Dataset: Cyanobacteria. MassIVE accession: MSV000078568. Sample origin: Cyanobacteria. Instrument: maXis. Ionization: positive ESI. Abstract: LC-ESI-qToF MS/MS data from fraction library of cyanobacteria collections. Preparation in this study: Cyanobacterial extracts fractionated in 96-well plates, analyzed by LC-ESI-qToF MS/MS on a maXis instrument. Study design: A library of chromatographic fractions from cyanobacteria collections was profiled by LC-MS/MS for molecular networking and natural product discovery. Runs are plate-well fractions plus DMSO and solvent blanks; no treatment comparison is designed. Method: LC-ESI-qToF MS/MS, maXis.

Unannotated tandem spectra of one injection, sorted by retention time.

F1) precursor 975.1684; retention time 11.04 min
(158.964,11)
(187.110,11)
(226.949,100)
(226.986,11)
(272.114,10)
(296.939,11)
(306.893,10)
(316.243,10)
(362.928,28)
(430.913,37)
(431.921,19)
(490.890,10)
(494.582,10)
(566.883,16)
(702.861,31)
(770.849,15)
(838.830,23)
(906.836,13)

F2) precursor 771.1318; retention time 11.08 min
(158.963,32)
(226.950,100)
(227.948,11)
(263.140,10)
(362.924,72)
(430.916,53)
(498.901,70)
(500.906,10)
(566.885,46)
(634.878,55)
(702.864,20)
(731.523,14)
(749.502,18)
(767.510,80)
(768.512,79)
(768.662,11)
(769.513,68)
(769.586,10)

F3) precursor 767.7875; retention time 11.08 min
(156.988,12)
(158.960,11)
(163.077,10)
(166.038,10)
(226.951,100)
(362.925,29)
(430.912,41)
(497.264,10)
(498.902,31)
(534.448,11)
(566.888,14)
(634.881,14)
(702.857,13)
(715.500,12)
(749.495,29)
(750.514,25)
(752.496,12)
(765.496,10)

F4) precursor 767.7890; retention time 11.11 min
(158.964,23)
(226.950,100)
(293.967,13)
(362.929,17)
(430.910,52)
(493.332,13)
(498.899,78)
(566.890,23)
(634.864,14)
(660.780,16)
(702.859,36)
(731.540,14)
(732.540,16)
(749.502,23)
(750.511,23)
(765.328,12)
(765.521,15)
(765.592,18)

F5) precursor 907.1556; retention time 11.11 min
(158.963,12)
(164.856,11)
(226.949,100)
(227.949,11)
(264.941,12)
(270.986,11)
(294.935,19)
(362.924,25)
(430.917,31)
(498.900,26)
(566.885,16)
(634.720,13)
(634.878,33)
(635.869,11)
(693.372,11)
(702.861,17)
(770.850,27)
(903.698,24)

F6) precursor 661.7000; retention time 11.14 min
(158.964,43)
(193.235,38)
(226.948,100)
(243.933,38)
(252.877,40)
(272.188,42)
(311.308,46)
(320.861,54)
(349.208,48)
(362.904,43)
(387.704,39)
(430.911,46)
(446.332,38)
(495.300,39)
(524.825,43)
(538.956,38)
(592.824,50)
(659.522,44)

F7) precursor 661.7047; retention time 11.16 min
(176.167,35)
(197.874,34)
(226.951,60)
(231.200,39)
(233.168,34)
(252.877,86)
(272.203,35)
(284.304,38)
(303.272,36)
(305.278,35)
(320.858,46)
(324.990,34)
(333.249,38)
(349.205,79)
(362.927,100)
(390.259,33)
(558.759,39)
(659.294,42)

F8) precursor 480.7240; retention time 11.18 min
(107.964,47)
(177.875,68)
(219.214,54)
(242.279,69)
(254.282,45)
(256.264,100)
(256.299,68)
(257.307,47)
(270.315,53)
(278.914,51)
(278.988,55)
(284.824,46)
(366.263,44)
(409.206,47)
(441.293,45)
(454.245,59)
(464.729,53)
(478.441,48)

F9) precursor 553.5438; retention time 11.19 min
(158.964,5)
(265.157,4)
(280.899,4)
(441.215,12)
(442.208,8)
(497.276,100)
(498.282,40)
(499.285,6)
(550.627,10)
(551.039,4)
(551.630,8)
(551.824,6)

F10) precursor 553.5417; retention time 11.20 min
(226.949,4)
(311.280,4)
(441.216,14)
(497.278,100)
(498.282,42)
(498.333,4)
(499.282,11)
(550.628,12)
(551.626,10)

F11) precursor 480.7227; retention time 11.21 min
(135.115,71)
(150.031,76)
(184.893,88)
(186.882,80)
(238.165,100)
(256.293,82)
(259.287,84)
(277.057,75)
(284.177,82)
(432.692,76)
(441.280,78)
(441.336,98)
(451.417,78)
(464.541,78)
(469.197,86)

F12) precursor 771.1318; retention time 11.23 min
(158.961,22)
(177.133,9)
(226.950,100)
(227.959,8)
(361.103,10)
(362.923,34)
(430.914,47)
(472.899,8)
(498.902,45)
(539.345,9)
(566.890,30)
(567.884,11)
(634.876,18)
(643.353,9)
(702.876,11)
(714.581,10)
(767.509,13)
(769.506,18)

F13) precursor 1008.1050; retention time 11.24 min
(226.950,100)
(284.318,15)
(309.272,15)
(362.926,44)
(430.910,29)
(465.213,21)
(566.888,26)
(634.876,20)
(635.488,15)
(702.866,25)
(841.801,17)
(874.572,15)
(883.534,23)
(885.563,20)
(941.068,15)
(965.656,17)
(972.290,16)
(1005.728,21)

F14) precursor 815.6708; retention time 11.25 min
(151.130,26)
(200.956,27)
(226.951,100)
(242.924,30)
(294.942,42)
(305.171,26)
(362.932,27)
(430.914,50)
(437.186,26)
(476.210,27)
(494.565,30)
(515.892,43)
(542.928,25)
(566.887,34)
(709.828,30)
(739.967,25)
(813.500,34)
(813.648,38)

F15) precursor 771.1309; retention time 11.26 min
(158.962,18)
(226.951,100)
(227.956,25)
(228.955,13)
(362.927,40)
(430.912,42)
(449.373,10)
(451.252,8)
(498.899,34)
(566.895,17)
(602.422,8)
(634.878,16)
(640.938,8)
(702.870,11)
(749.498,13)
(752.511,8)
(767.512,15)
(769.514,12)

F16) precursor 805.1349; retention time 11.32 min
(158.963,12)
(192.139,8)
(226.951,100)
(289.259,10)
(362.926,17)
(430.915,17)
(464.959,9)
(492.357,8)
(498.904,14)
(500.916,9)
(566.327,9)
(566.893,11)
(605.926,8)
(735.576,11)
(753.782,9)
(770.823,8)
(802.603,9)
(803.514,9)

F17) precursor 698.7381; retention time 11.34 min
(158.963,16)
(226.951,100)
(269.949,9)
(299.155,8)
(311.294,11)
(362.924,22)
(417.313,9)
(430.914,38)
(431.916,17)
(498.903,9)
(508.582,9)
(566.886,30)
(634.870,13)
(650.621,7)
(669.455,9)
(670.005,10)
(695.478,8)
(696.500,9)

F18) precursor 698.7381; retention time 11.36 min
(158.966,8)
(181.045,7)
(226.950,100)
(254.983,7)
(271.134,7)
(315.186,7)
(357.163,8)
(362.930,8)
(430.909,43)
(498.901,21)
(499.917,10)
(558.877,9)
(566.886,30)
(567.892,10)
(634.870,11)
(668.749,7)
(669.978,8)
(672.779,8)

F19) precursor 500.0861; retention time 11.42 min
(159.004,46)
(164.960,5)
(184.937,5)
(227.007,100)
(229.013,9)
(256.302,4)
(271.315,5)
(295.011,5)
(321.953,5)
(329.362,6)
(363.019,24)
(363.052,5)
(431.029,17)
(453.439,5)
(496.699,18)
(497.477,5)
(497.701,15)
(497.921,5)

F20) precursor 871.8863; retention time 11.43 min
(122.161,11)
(159.043,23)
(227.064,41)
(363.106,17)
(431.131,20)
(493.363,9)
(527.136,9)
(533.527,54)
(534.521,18)
(567.184,17)
(592.566,38)
(593.578,100)
(594.581,42)
(595.578,16)
(596.583,10)
(660.858,9)
(703.214,10)
(869.123,11)

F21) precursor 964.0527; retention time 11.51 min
(158.968,22)
(226.950,100)
(270.985,21)
(294.935,30)
(320.853,20)
(352.896,23)
(362.930,51)
(425.132,21)
(430.912,23)
(443.305,20)
(634.885,22)
(680.521,21)
(780.452,25)
(842.718,21)
(881.321,20)
(893.824,22)
(897.570,25)
(961.798,35)

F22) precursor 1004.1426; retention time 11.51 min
(158.963,38)
(226.952,100)
(307.259,46)
(308.270,43)
(309.281,77)
(310.280,39)
(362.924,28)
(381.230,26)
(430.910,28)
(493.144,26)
(498.900,42)
(566.892,37)
(589.049,25)
(702.865,79)
(854.530,26)
(864.753,27)
(885.553,84)
(1000.675,26)

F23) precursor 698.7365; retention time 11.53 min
(158.962,19)
(173.113,10)
(226.951,100)
(227.858,9)
(243.174,11)
(272.191,10)
(362.926,34)
(430.911,98)
(498.901,54)
(507.136,9)
(531.834,10)
(566.889,93)
(630.467,12)
(634.883,24)
(635.865,9)
(692.098,10)
(696.506,23)
(696.648,16)

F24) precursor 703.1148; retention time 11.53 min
(119.021,7)
(136.112,7)
(158.963,25)
(161.906,7)
(226.950,100)
(294.937,10)
(362.925,32)
(430.916,68)
(431.931,7)
(498.907,20)
(566.888,16)
(567.888,8)
(634.880,9)
(698.990,19)
(699.496,10)
(699.992,12)
(701.397,7)
(701.488,12)

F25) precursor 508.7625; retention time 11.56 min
(102.086,34)
(122.093,41)
(201.952,35)
(226.956,100)
(235.793,34)
(242.246,36)
(256.270,33)
(256.311,36)
(304.893,32)
(331.659,39)
(371.160,34)
(390.686,38)
(440.158,43)
(449.287,34)
(462.227,36)
(501.028,35)
(506.561,52)
(507.230,33)

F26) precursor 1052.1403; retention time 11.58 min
(158.965,48)
(226.954,100)
(227.951,24)
(362.928,45)
(364.942,26)
(430.912,59)
(435.269,22)
(531.127,23)
(566.885,22)
(573.294,24)
(649.468,34)
(778.541,23)
(912.109,27)
(918.515,22)
(985.763,25)
(990.911,23)
(1049.655,22)
(1050.312,24)

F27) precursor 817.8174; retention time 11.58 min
(158.961,54)
(200.949,43)
(226.951,83)
(362.924,83)
(389.268,44)
(422.298,42)
(467.216,44)
(468.787,43)
(494.561,49)
(500.917,53)
(750.477,44)
(770.837,42)
(781.566,46)
(799.509,62)
(800.512,57)
(801.519,100)
(814.180,47)
(815.537,63)

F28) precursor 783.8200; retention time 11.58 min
(158.963,19)
(226.951,100)
(243.937,17)
(249.143,19)
(319.880,17)
(351.285,20)
(362.936,20)
(470.367,19)
(476.227,17)
(514.276,19)
(648.829,19)
(692.811,18)
(747.545,18)
(765.539,51)
(767.534,18)
(768.528,44)
(780.509,19)
(781.517,17)

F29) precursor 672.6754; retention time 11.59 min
(128.957,31)
(179.816,28)
(226.952,69)
(227.084,31)
(227.954,44)
(284.263,31)
(430.920,26)
(444.227,90)
(444.278,29)
(445.235,39)
(446.224,38)
(480.548,37)
(494.571,30)
(640.433,36)
(651.910,26)
(669.465,56)
(669.965,100)
(670.467,34)

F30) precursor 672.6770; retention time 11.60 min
(158.885,15)
(158.961,12)
(226.950,47)
(262.007,13)
(362.926,24)
(430.917,29)
(444.228,19)
(446.231,26)
(472.908,23)
(498.900,22)
(502.361,13)
(540.899,25)
(605.485,17)
(642.442,14)
(669.468,100)
(669.539,16)
(669.966,71)
(670.468,39)

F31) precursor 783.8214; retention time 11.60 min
(117.073,27)
(158.960,56)
(205.074,27)
(226.948,100)
(298.115,32)
(362.929,26)
(420.815,36)
(430.910,39)
(432.917,32)
(515.901,27)
(667.431,28)
(696.454,27)
(747.571,34)
(765.531,45)
(766.537,47)
(767.529,59)
(770.879,26)
(780.545,31)

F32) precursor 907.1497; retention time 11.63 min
(158.963,15)
(226.950,100)
(294.933,14)
(362.925,37)
(430.919,16)
(431.910,13)
(498.898,24)
(521.213,18)
(522.593,10)
(523.232,11)
(524.232,10)
(566.892,20)
(634.873,42)
(702.864,30)
(770.858,35)
(903.575,20)
(903.704,10)
(905.544,52)

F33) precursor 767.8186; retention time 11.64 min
(129.984,7)
(146.121,7)
(158.963,27)
(200.974,8)
(226.949,100)
(362.927,20)
(430.915,31)
(438.391,8)
(498.898,28)
(566.888,33)
(566.957,6)
(634.886,19)
(654.278,6)
(656.917,7)
(702.849,7)
(702.886,8)
(749.549,6)
(765.520,6)

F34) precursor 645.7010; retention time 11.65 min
(158.959,21)
(159.959,22)
(226.949,100)
(242.921,27)
(277.183,23)
(299.689,22)
(362.926,34)
(373.147,20)
(430.912,41)
(509.344,22)
(521.278,21)
(562.350,25)
(611.924,28)
(642.455,22)
(643.375,22)
(643.490,28)
(643.537,48)
(643.914,23)

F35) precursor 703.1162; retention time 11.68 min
(158.961,56)
(226.948,96)
(305.225,10)
(362.926,10)
(363.923,12)
(403.067,11)
(430.910,100)
(446.221,17)
(498.894,30)
(566.886,29)
(568.879,11)
(634.883,11)
(699.441,33)
(699.482,29)
(700.447,38)
(701.402,16)
(701.446,26)
(701.540,18)

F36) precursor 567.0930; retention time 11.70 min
(158.962,25)
(164.856,5)
(226.950,100)
(294.938,23)
(314.247,6)
(362.925,97)
(363.924,7)
(430.913,61)
(431.918,6)
(432.911,7)
(441.733,5)
(463.200,6)
(498.906,10)
(499.907,12)
(520.571,6)
(532.840,5)
(543.016,5)
(565.421,5)

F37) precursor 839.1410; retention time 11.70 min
(158.962,34)
(216.926,7)
(226.950,100)
(227.952,9)
(270.973,6)
(362.926,23)
(430.910,26)
(431.906,10)
(498.900,12)
(558.708,7)
(566.890,24)
(567.885,8)
(634.871,20)
(702.861,44)
(703.868,8)
(770.852,13)
(837.550,16)
(837.610,6)

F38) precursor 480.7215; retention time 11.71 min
(107.973,52)
(180.178,58)
(216.923,56)
(226.954,38)
(240.264,70)
(242.286,70)
(256.262,93)
(256.295,56)
(268.297,52)
(371.155,53)
(402.860,56)
(441.291,34)
(447.060,100)
(477.383,49)
(477.479,60)
(478.471,48)
(478.542,52)

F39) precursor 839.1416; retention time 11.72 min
(158.962,16)
(226.950,100)
(294.936,10)
(362.925,25)
(363.928,8)
(430.915,49)
(498.904,20)
(566.886,61)
(567.888,10)
(568.898,8)
(634.878,43)
(635.878,8)
(702.866,76)
(703.877,8)
(770.859,24)
(771.851,9)
(835.498,9)
(837.569,13)

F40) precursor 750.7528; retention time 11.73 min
(158.962,10)
(226.953,19)
(227.969,9)
(413.276,12)
(472.258,27)
(473.262,24)
(474.247,12)
(494.575,9)
(495.571,10)
(592.817,11)
(693.365,11)
(709.381,100)
(710.386,41)
(711.379,35)
(712.388,15)
(746.839,9)
(747.863,10)
(748.592,10)

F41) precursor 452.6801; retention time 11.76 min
(184.888,76)
(216.914,94)
(219.751,70)
(243.284,100)
(254.284,76)
(255.279,68)
(258.273,76)
(284.321,66)
(337.861,89)
(371.163,85)
(375.689,70)
(385.184,94)
(410.376,76)
(438.515,66)
(450.243,74)
(450.366,76)
(450.501,68)

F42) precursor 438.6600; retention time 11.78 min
(151.075,47)
(158.991,59)
(181.092,68)
(226.984,81)
(232.944,57)
(236.125,54)
(350.255,51)
(357.213,49)
(371.225,100)
(394.466,53)
(399.322,50)
(436.262,49)
(436.388,51)

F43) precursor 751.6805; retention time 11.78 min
(158.989,5)
(226.989,6)
(430.986,5)
(709.502,100)
(710.505,50)
(711.501,50)
(712.504,29)
(749.642,4)

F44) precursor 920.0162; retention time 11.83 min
(159.017,3)
(227.029,7)
(363.049,3)
(499.072,2)
(537.428,4)
(538.424,3)
(551.448,2)
(553.467,3)
(579.461,4)
(580.461,3)
(613.467,2)
(640.509,3)
(645.452,3)
(645.492,3)
(646.520,3)
(917.906,4)
(917.995,3)
(920.004,100)

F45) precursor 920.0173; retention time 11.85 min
(111.150,1)
(227.027,6)
(363.053,1)
(431.061,2)
(531.416,1)
(537.409,1)
(552.479,1)
(579.463,1)
(611.098,1)
(639.501,1)
(661.988,1)
(788.136,1)
(806.101,1)
(917.047,1)
(917.889,4)
(918.040,1)
(918.478,1)
(920.004,100)

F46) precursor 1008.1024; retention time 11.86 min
(159.022,33)
(227.027,100)
(317.395,16)
(363.055,29)
(373.350,20)
(390.993,16)
(431.063,46)
(471.419,15)
(499.065,17)
(567.106,21)
(675.420,15)
(703.099,21)
(779.340,15)
(839.111,32)
(885.867,43)
(887.020,17)
(887.840,18)
(907.151,19)

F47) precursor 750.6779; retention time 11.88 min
(693.585,6)
(709.626,100)
(710.629,42)
(711.627,52)
(712.629,15)

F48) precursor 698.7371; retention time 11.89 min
(91.011,12)
(133.145,11)
(159.018,41)
(201.026,12)
(227.029,100)
(228.028,13)
(237.012,13)
(297.194,13)
(333.362,10)
(355.007,11)
(363.051,43)
(421.024,11)
(431.061,67)
(499.087,20)
(563.274,11)
(567.080,54)
(568.060,11)
(635.094,20)

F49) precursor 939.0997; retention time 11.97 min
(227.030,100)
(363.046,33)
(431.060,31)
(458.995,12)
(477.417,11)
(506.670,11)
(521.423,15)
(567.085,16)
(572.466,16)
(607.483,11)
(635.091,26)
(704.115,13)
(771.111,12)
(907.122,12)
(935.877,15)
(936.866,17)
(936.968,14)
(937.091,14)

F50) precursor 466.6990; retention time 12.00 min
(123.872,6)
(159.018,6)
(215.130,6)
(227.030,6)
(287.089,7)
(293.911,9)
(333.294,6)
(365.255,5)
(385.305,6)
(399.259,5)
(438.031,6)
(463.924,6)
(464.676,13)
(466.696,100)

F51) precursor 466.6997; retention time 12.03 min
(55.017,6)
(159.020,6)
(200.134,5)
(227.026,14)
(254.040,6)
(266.049,5)
(267.082,5)
(282.133,7)
(299.230,5)
(326.995,5)
(328.988,5)
(330.126,5)
(348.339,6)
(363.048,10)
(399.338,5)
(464.460,5)
(464.677,5)
(466.695,100)

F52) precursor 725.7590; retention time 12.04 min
(201.024,10)
(202.024,12)
(227.030,14)
(250.960,13)
(277.904,11)
(301.316,11)
(337.358,11)
(347.307,11)
(383.101,11)
(448.338,11)
(451.377,14)
(495.443,13)
(522.352,14)
(685.670,100)
(686.680,56)
(687.672,25)
(709.801,11)
(725.759,15)

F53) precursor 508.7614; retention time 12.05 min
(216.211,3)
(227.033,7)
(294.044,4)
(369.156,4)
(371.281,4)
(389.316,4)
(439.294,6)
(453.930,3)
(454.376,3)
(464.683,4)
(465.679,5)
(467.657,3)
(474.456,5)
(486.992,6)
(490.331,3)
(506.715,2)
(506.732,8)
(508.754,100)

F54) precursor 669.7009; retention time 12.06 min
(128.036,9)
(159.017,49)
(174.856,11)
(227.029,100)
(235.233,11)
(351.074,11)
(363.052,44)
(369.053,10)
(431.062,26)
(432.062,10)
(437.336,9)
(499.072,16)
(538.098,10)
(567.083,14)
(606.480,10)
(637.112,9)
(640.674,9)
(669.695,42)

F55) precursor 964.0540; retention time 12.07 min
(123.935,3)
(227.027,9)
(305.285,3)
(307.260,3)
(494.726,3)
(621.516,3)
(625.091,3)
(665.047,3)
(686.528,3)
(761.094,3)
(874.927,3)
(880.993,3)
(907.946,3)
(955.017,3)
(961.118,3)
(962.022,3)
(962.130,3)
(964.047,100)

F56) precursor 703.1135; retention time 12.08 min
(159.018,32)
(227.029,100)
(229.038,10)
(289.196,12)
(295.038,8)
(345.279,8)
(363.046,36)
(380.057,9)
(404.285,10)
(431.063,75)
(432.066,13)
(439.352,12)
(495.430,14)
(499.077,24)
(567.083,15)
(635.094,19)
(663.687,9)
(699.740,9)

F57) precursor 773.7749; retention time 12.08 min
(159.017,20)
(227.028,64)
(228.030,14)
(363.050,17)
(430.459,8)
(431.062,19)
(473.236,13)
(499.079,23)
(564.499,9)
(567.086,20)
(635.094,19)
(703.094,10)
(755.753,36)
(756.750,35)
(757.754,20)
(771.121,9)
(772.101,9)
(773.768,100)

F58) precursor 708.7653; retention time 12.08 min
(439.359,14)
(480.723,7)
(495.436,82)
(496.439,46)
(497.445,19)
(551.519,49)
(552.525,29)
(553.523,13)
(607.595,16)
(608.608,9)
(609.609,7)
(663.682,73)
(664.687,30)
(665.696,7)
(705.376,8)
(706.069,7)
(706.729,9)
(708.757,100)

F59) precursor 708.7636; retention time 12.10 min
(227.032,8)
(383.271,7)
(439.357,30)
(440.358,15)
(495.437,96)
(496.440,40)
(497.441,8)
(551.520,84)
(551.578,6)
(552.519,44)
(607.602,21)
(608.603,9)
(663.683,86)
(664.688,32)
(665.689,8)
(705.745,5)
(706.721,7)
(708.756,100)

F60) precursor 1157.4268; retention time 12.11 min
(227.028,15)
(363.046,5)
(494.736,100)
(495.739,42)
(496.741,11)
(497.747,5)

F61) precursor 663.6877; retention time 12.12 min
(161.181,9)
(227.030,29)
(249.230,11)
(383.273,29)
(429.445,10)
(431.064,14)
(439.353,44)
(440.357,14)
(495.437,100)
(496.444,13)
(525.004,13)
(551.517,36)
(552.523,10)
(607.602,22)
(608.596,11)
(661.674,15)
(661.817,13)
(663.684,82)

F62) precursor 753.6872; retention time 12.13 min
(227.030,10)
(653.526,6)
(685.672,79)
(686.674,62)
(686.791,6)
(687.679,13)
(688.703,5)
(695.591,10)
(709.626,100)
(710.629,42)
(711.242,5)
(711.626,79)
(712.627,38)
(713.627,11)
(749.745,6)
(750.769,8)
(751.774,9)
(753.677,6)

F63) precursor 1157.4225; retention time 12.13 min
(227.028,15)
(431.067,7)
(494.735,100)
(495.739,57)
(496.745,12)
(687.665,4)
(1157.410,14)

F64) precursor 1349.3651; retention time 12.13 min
(227.026,7)
(567.074,4)
(685.672,100)
(686.675,49)
(687.680,18)
(688.685,5)
(1349.352,6)

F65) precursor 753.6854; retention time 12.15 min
(94.095,6)
(227.025,6)
(685.672,100)
(686.677,53)
(687.680,15)
(688.688,5)
(709.625,45)
(710.628,22)
(711.627,48)
(712.626,17)
(713.641,5)
(751.830,4)
(753.681,22)

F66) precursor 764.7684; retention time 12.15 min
(104.141,7)
(159.016,13)
(227.030,19)
(363.051,7)
(450.450,11)
(471.416,7)
(486.440,49)
(487.446,20)
(488.441,41)
(499.070,9)
(627.063,7)
(663.688,9)
(664.689,7)
(685.676,12)
(686.659,6)
(727.624,7)
(728.267,10)
(764.764,100)

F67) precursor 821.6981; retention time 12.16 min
(155.182,7)
(156.183,9)
(161.164,9)
(164.198,14)
(186.174,7)
(227.028,19)
(343.322,8)
(347.072,7)
(363.048,11)
(426.399,7)
(431.062,10)
(488.504,7)
(543.512,7)
(685.671,100)
(686.674,61)
(687.680,19)
(690.709,9)
(819.869,13)

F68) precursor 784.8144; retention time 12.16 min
(96.135,7)
(115.111,6)
(121.091,6)
(122.137,100)
(123.134,33)
(124.129,10)
(159.015,7)
(227.027,18)
(244.020,9)
(317.267,6)
(495.438,7)
(585.073,6)
(649.681,6)
(663.693,10)
(685.677,39)
(686.675,15)
(687.677,7)
(742.773,6)

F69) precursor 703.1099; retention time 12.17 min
(159.018,22)
(227.029,35)
(295.038,7)
(363.051,27)
(431.063,100)
(432.070,4)
(439.349,9)
(495.437,22)
(499.074,23)
(551.517,11)
(567.085,12)
(607.603,5)
(633.633,4)
(634.791,5)
(635.099,5)
(663.685,45)
(699.238,5)

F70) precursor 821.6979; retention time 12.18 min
(159.018,9)
(161.162,10)
(162.182,7)
(227.030,9)
(295.159,9)
(363.049,9)
(431.066,9)
(488.489,8)
(511.475,10)
(533.384,8)
(533.816,7)
(685.673,100)
(685.745,12)
(686.677,27)
(687.668,16)
(691.725,8)
(818.904,8)
(819.873,14)

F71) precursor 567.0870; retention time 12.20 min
(91.008,4)
(159.018,25)
(161.023,5)
(227.029,100)
(228.030,8)
(295.039,47)
(363.051,82)
(364.056,11)
(398.876,4)
(431.061,89)
(432.068,5)
(499.075,10)
(510.728,7)
(533.022,4)
(564.807,5)

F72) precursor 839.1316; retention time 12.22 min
(71.898,6)
(142.927,6)
(159.018,10)
(173.169,6)
(179.176,7)
(227.028,100)
(228.032,6)
(363.049,26)
(431.065,23)
(499.083,11)
(567.085,31)
(568.084,6)
(569.082,7)
(635.095,19)
(637.120,6)
(703.108,22)
(704.115,10)
(771.109,8)

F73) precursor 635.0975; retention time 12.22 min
(159.016,56)
(227.029,100)
(228.034,14)
(280.070,10)
(295.045,23)
(363.052,75)
(402.081,10)
(431.061,79)
(432.075,17)
(467.248,13)
(499.075,26)
(555.555,9)
(564.645,12)
(599.626,12)
(604.957,9)
(631.656,11)
(631.793,20)
(632.795,21)

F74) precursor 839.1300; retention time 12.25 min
(159.019,13)
(175.182,5)
(227.028,100)
(295.041,6)
(363.051,22)
(431.060,39)
(499.073,21)
(567.084,51)
(568.085,10)
(635.096,41)
(637.096,7)
(702.843,5)
(703.106,51)
(704.112,6)
(734.581,5)
(771.118,15)
(796.153,5)
(839.129,8)
